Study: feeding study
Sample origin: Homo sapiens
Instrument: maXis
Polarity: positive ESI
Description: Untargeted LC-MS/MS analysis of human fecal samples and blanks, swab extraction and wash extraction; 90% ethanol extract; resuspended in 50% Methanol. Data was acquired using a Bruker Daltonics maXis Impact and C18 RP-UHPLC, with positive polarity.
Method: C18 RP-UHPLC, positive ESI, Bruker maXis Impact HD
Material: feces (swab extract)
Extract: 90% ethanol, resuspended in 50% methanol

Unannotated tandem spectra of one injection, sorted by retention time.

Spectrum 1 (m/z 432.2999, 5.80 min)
strong [> 25 %] at m/z 133.098 135.113 147.114 149.129 158.077 159.113 161.129 175.144 177.124 201.159 215.174 321.250 339.260 414.290.
weak [≤ 25 %] at m/z 107.084 119.083 121.099 145.098 163.107 173.129 189.159 211.143 213.159 239.174 254.196 322.254 340.263 415.296.

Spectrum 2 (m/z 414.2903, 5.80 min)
strong [> 25 %] at m/z 95.083 107.083 119.082 121.098 133.098 135.114 145.097 147.113 149.128 158.077 159.113 161.128 175.144 177.124 189.159 201.159 213.158 215.175 321.250 339.260 414.291.
weak [≤ 25 %] at m/z 163.108 173.128 185.128 187.144 199.144 211.143 340.263.

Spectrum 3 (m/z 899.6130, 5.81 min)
strong [> 25 %] at m/z 414.291 415.294 432.301.
weak [≤ 25 %] at m/z 321.250 339.261 416.297 433.303 450.310.

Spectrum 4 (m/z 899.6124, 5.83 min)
strong [> 25 %] at m/z 414.291 415.293 432.300.
weak [≤ 25 %] at m/z 158.077 201.158 321.251 339.260 416.296 433.303 450.310.

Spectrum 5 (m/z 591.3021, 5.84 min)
strong [> 25 %] at m/z 180.098 301.147 303.163.
weak [≤ 25 %] at m/z 122.057 124.073 164.067 181.101 302.151 304.166 343.157 344.164 345.167 466.222 467.226 468.237 469.240.

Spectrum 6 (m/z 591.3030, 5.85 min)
strong [> 25 %] at m/z 180.098 301.147 303.163.
weak [≤ 25 %] at m/z 122.057 124.073 164.067 181.101 302.151 304.166 343.157 344.164 345.168 466.222 468.238 469.242.

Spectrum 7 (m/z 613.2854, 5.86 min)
strong [> 25 %] at m/z 202.079 311.129 313.145 323.130 325.146 613.285.
weak [≤ 25 %] at m/z 111.079 123.039 133.083 146.056 148.072 165.086 177.109 181.080 190.084 203.083 237.103 267.115 279.147 295.144 312.135 314.148 324.132 326.146 367.164 488.207 490.215 611.267.

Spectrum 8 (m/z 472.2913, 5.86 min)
strong [> 25 %] at m/z 470.276 472.291.
weak [≤ 25 %] at m/z 109.098 121.099 123.040 123.077 135.114 139.071 145.100 159.112 165.089 183.059 193.080 197.075 199.144 207.095 209.073 253.139 255.203 381.307 395.246 396.255 397.263 399.318 416.294 454.281 455.304 456.317.

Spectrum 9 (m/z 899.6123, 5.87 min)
strong [> 25 %] at m/z 414.291 415.293 430.287 432.300.
weak [≤ 25 %] at m/z 97.062 113.058 123.039 123.078 137.054 157.081 169.082 175.145 209.072 223.089 237.105 339.263 355.255 385.173 412.275 413.279 416.296 431.288 433.303 448.295 449.298 450.310 470.277 472.290.

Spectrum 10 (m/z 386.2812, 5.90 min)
strong [> 25 %] at m/z 95.084 109.099 165.160 183.170 386.282.
weak [≤ 25 %] at m/z 67.054 79.053 81.069 83.084 85.028 93.068 96.086 97.064 97.099 110.102 121.098 123.078 123.114 124.118 129.075 133.098 144.099 145.046 145.101 166.162 184.173 309.201 327.210.

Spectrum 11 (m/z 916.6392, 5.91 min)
strong [> 25 %] at m/z 414.291 415.295 432.300 450.311 472.293.
weak [≤ 25 %] at m/z 97.063 123.040 181.080 195.093 197.074 209.072 311.140 339.259 340.265 386.281 411.190 416.301 433.305 451.312 452.320 467.217 469.232 470.231 470.279 473.296 477.211 525.223 529.244.

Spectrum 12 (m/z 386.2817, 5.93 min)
strong [> 25 %] at m/z 95.084 109.099 165.161 183.170 386.281.
weak [≤ 25 %] at m/z 67.054 81.069 82.073 83.084 85.027 93.069 96.088 97.061 97.098 107.081 119.084 121.100 123.078 123.115 133.097 135.112 144.098 145.099 162.110 166.162 173.130 177.123 327.211.

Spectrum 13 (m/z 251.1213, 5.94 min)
strong [> 25 %] at m/z 135.042 139.036 153.051 209.113.
weak [≤ 25 %] at m/z 95.084 105.066 109.062 119.083 121.025 123.077 143.082 149.094 151.106 177.089 189.040 193.044 195.095 210.115.

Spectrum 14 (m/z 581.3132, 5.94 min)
strong [> 25 %] at m/z 355.255.
weak [≤ 25 %] at m/z 115.073 123.039 123.078 137.053 142.935 151.072 159.114 177.086 191.102 193.081 205.117 209.073 209.128 213.157 227.139 227.175 245.147 247.162 261.183 273.176 319.236 337.245 356.258 385.265 460.296 461.295 581.307.

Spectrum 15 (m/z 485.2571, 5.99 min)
strong [> 25 %] at m/z 162.109.
weak [≤ 25 %] at m/z 103.036 163.112 324.156 342.163 413.295 414.298 426.184 427.189.

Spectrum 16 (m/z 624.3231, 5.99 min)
strong [> 25 %] at m/z 201.159 339.260 414.291 415.293 622.013.
weak [≤ 25 %] at m/z 147.113 149.129 158.078 161.129 175.145 177.122 189.160 202.163 211.143 212.124 215.175 238.139 243.206 252.155 257.184 304.183 321.251 322.254 340.265 416.298 477.980 539.995 558.005.

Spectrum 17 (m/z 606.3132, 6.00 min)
strong [> 25 %] at m/z 165.087 201.159 215.176 339.261 414.291 415.295.
weak [≤ 25 %] at m/z 97.064 109.099 123.039 123.078 137.055 147.113 149.129 158.076 161.128 175.144 177.122 185.127 189.125 189.160 197.073 202.162 211.144 217.153 229.154 252.155 321.251 340.263.

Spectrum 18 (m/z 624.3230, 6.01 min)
strong [> 25 %] at m/z 339.261 414.290 622.014.
weak [≤ 25 %] at m/z 133.098 135.114 147.113 149.130 158.077 161.129 163.146 175.144 177.123 189.159 201.159 202.162 215.174 229.153 238.138 252.154 257.184 321.251 322.255 340.265 415.294 416.298 477.981 539.993 558.005.

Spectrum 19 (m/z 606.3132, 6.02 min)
strong [> 25 %] at m/z 165.088 201.159 215.175 339.260 414.292 415.296.
weak [≤ 25 %] at m/z 97.062 121.098 123.039 123.077 137.054 149.129 158.079 159.113 161.130 163.107 163.145 175.020 175.144 177.125 181.079 183.059 197.075 245.040 255.113 311.140 321.251 340.262.

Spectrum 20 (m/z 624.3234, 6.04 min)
strong [> 25 %] at m/z 622.015.
weak [≤ 25 %] at m/z 158.078 175.143 201.159 215.174 321.251 331.946 339.260 393.960 414.291 415.296 455.977 475.982 477.978 539.993 558.005.

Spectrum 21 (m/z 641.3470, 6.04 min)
strong [> 25 %] at m/z 414.289 454.281.
weak [≤ 25 %] at m/z 89.057 97.060 102.065 123.041 123.078 124.079 133.082 137.055 158.078 165.085 175.143 177.108 179.102 193.081 195.094 197.074 201.162 209.073 215.173 223.089 237.105 255.112 279.111 339.256 415.292 639.326.

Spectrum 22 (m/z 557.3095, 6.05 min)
strong [> 25 %] at m/z 123.039 335.218 557.313.
weak [≤ 25 %] at m/z 85.027 113.057 121.099 123.077 130.084 137.054 144.100 164.032 165.048 165.086 177.089 181.080 193.079 197.073 209.074 237.106 245.043 251.121 253.129 267.113 274.108 295.147 311.140 336.214 555.261.

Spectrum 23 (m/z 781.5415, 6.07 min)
strong [> 25 %] at m/z 337.245 355.255 356.258 373.265 374.269 391.275.
weak [≤ 25 %] at m/z 319.236 338.249 357.261 375.271 392.278.

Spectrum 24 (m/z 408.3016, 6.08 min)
strong [> 25 %] at m/z 337.245 355.255.
weak [≤ 25 %] at m/z 95.083 107.083 121.098 135.113 145.098 147.114 151.110 159.113 161.130 165.124 173.129 185.128 199.143 213.159 223.143 227.137 227.174 229.154 241.189 245.184 247.164 319.235 338.248 356.258 373.264 374.268.

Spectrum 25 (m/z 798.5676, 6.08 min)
strong [> 25 %] at m/z 355.255 373.265 374.269 391.275 392.279 413.256.
weak [≤ 25 %] at m/z 337.245 338.248 356.259 357.264 375.271 393.281 408.301 409.304 414.262.

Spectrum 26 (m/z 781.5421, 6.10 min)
strong [> 25 %] at m/z 337.245 355.255 356.259 373.265 374.269 391.275.
weak [≤ 25 %] at m/z 247.164 319.235 338.248 357.268 375.272 392.278.

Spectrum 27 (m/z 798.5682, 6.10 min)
strong [> 25 %] at m/z 355.255 373.265 374.269 391.276 392.278 413.257.
weak [≤ 25 %] at m/z 337.245 338.247 356.258 357.268 375.272 393.280 408.301 409.303 414.262.

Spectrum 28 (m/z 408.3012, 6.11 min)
strong [> 25 %] at m/z 337.244 355.255 356.258.
weak [≤ 25 %] at m/z 95.084 107.083 119.083 135.113 145.098 147.113 149.129 151.107 159.113 173.128 175.144 191.139 199.145 213.159 223.143 227.138 227.175 247.163 259.164 319.235 320.238 338.249 357.271 373.264 374.267.

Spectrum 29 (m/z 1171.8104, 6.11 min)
strong [> 25 %] at m/z 355.256 373.265 391.275 392.279.
weak [≤ 25 %] at m/z 123.078 139.070 181.080 195.093 251.127 253.135 267.095 311.142 325.159 337.244 338.250 339.254 356.258 357.269 358.273 374.268 375.276 391.230 413.253 457.227 781.537 782.542.

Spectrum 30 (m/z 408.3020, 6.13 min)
strong [> 25 %] at m/z 309.250 337.245 355.255 373.264.
weak [≤ 25 %] at m/z 105.068 119.083 145.098 147.114 149.130 159.114 161.129 163.145 165.088 173.127 187.143 199.143 201.160 213.158 215.173 227.138 245.147 261.179 310.253 319.235 338.247 356.260 357.262 374.265.
